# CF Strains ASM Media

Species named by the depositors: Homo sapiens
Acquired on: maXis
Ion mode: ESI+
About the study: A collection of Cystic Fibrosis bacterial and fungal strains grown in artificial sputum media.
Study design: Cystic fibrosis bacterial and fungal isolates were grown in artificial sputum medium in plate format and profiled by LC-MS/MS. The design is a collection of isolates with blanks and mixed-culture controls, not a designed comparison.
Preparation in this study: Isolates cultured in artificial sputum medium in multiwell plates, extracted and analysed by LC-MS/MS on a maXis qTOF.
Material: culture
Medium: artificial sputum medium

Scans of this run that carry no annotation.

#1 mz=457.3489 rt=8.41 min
BEGIN PEAKS
70.913/14
106.072/16
129.084/12
144.086/18
167.069/12
168.082/19
180.083/13
196.071/13
228.106/15
261.138/13
357.334/12
438.337/21
455.219/13
457.350/100
END PEAKS

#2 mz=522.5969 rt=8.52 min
BEGIN PEAKS
105.070/12
124.119/14
132.982/12
155.021/11
184.073/13
187.110/14
270.322/16
271.310/12
301.199/12
371.300/12
383.352/17
403.170/15
441.357/11
522.600/100
END PEAKS

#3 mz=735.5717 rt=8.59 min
BEGIN PEAKS
86.099/4
104.128/4
105.905/4
117.130/3
154.072/3
184.075/100
185.078/11
186.079/7
224.169/3
379.284/87
380.283/27
381.293/4
409.299/4
733.577/5
END PEAKS

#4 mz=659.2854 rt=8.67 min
BEGIN PEAKS
102.052/7
154.094/5
199.119/7
279.232/7
312.156/6
347.201/6
379.282/6
411.268/6
439.087/8
495.262/6
567.290/5
583.248/5
639.326/8
659.287/100
END PEAKS

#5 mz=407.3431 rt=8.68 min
BEGIN PEAKS
105.070/10
125.005/9
125.127/8
145.057/8
177.110/8
184.073/23
187.023/8
198.046/8
233.967/8
264.268/24
286.193/8
337.174/11
397.177/9
407.340/100
END PEAKS

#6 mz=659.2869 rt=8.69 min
BEGIN PEAKS
129.105/7
133.085/9
136.064/8
146.076/8
177.163/9
202.155/9
264.274/9
502.492/14
511.179/10
583.259/11
601.487/7
639.328/10
656.579/8
659.287/100
END PEAKS

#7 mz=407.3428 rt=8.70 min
BEGIN PEAKS
81.074/8
86.097/7
135.116/9
174.987/8
175.145/10
182.087/22
184.072/23
185.157/8
195.094/10
225.976/7
264.265/8
265.273/12
379.286/8
407.340/100
END PEAKS

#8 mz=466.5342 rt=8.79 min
BEGIN PEAKS
96.079/12
128.032/8
152.146/12
177.132/9
184.074/8
209.170/10
242.289/11
255.237/9
309.053/11
333.381/13
391.327/11
455.436/13
463.292/9
466.535/100
END PEAKS

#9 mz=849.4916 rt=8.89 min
BEGIN PEAKS
184.074/43
224.220/15
248.000/10
264.261/16
274.967/9
293.977/13
299.181/13
299.259/100
300.258/44
352.291/12
558.068/13
568.205/10
661.604/21
705.500/12
END PEAKS

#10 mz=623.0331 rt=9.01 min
BEGIN PEAKS
204.090/40
257.155/34
264.266/65
265.267/39
275.237/33
382.779/43
417.476/35
577.380/34
583.004/33
605.631/38
619.386/38
619.493/39
621.364/36
623.025/100
END PEAKS

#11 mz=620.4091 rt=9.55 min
BEGIN PEAKS
117.093/24
144.079/27
183.167/23
195.145/33
210.114/25
252.271/37
254.143/27
264.268/100
265.274/45
314.239/24
336.257/24
599.709/22
618.381/30
620.405/77
END PEAKS

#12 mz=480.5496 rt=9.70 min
BEGIN PEAKS
125.096/14
137.073/13
141.096/14
144.117/10
177.158/11
184.077/9
216.048/10
217.186/11
240.239/11
256.241/11
268.785/9
270.325/11
464.521/10
480.550/100
END PEAKS
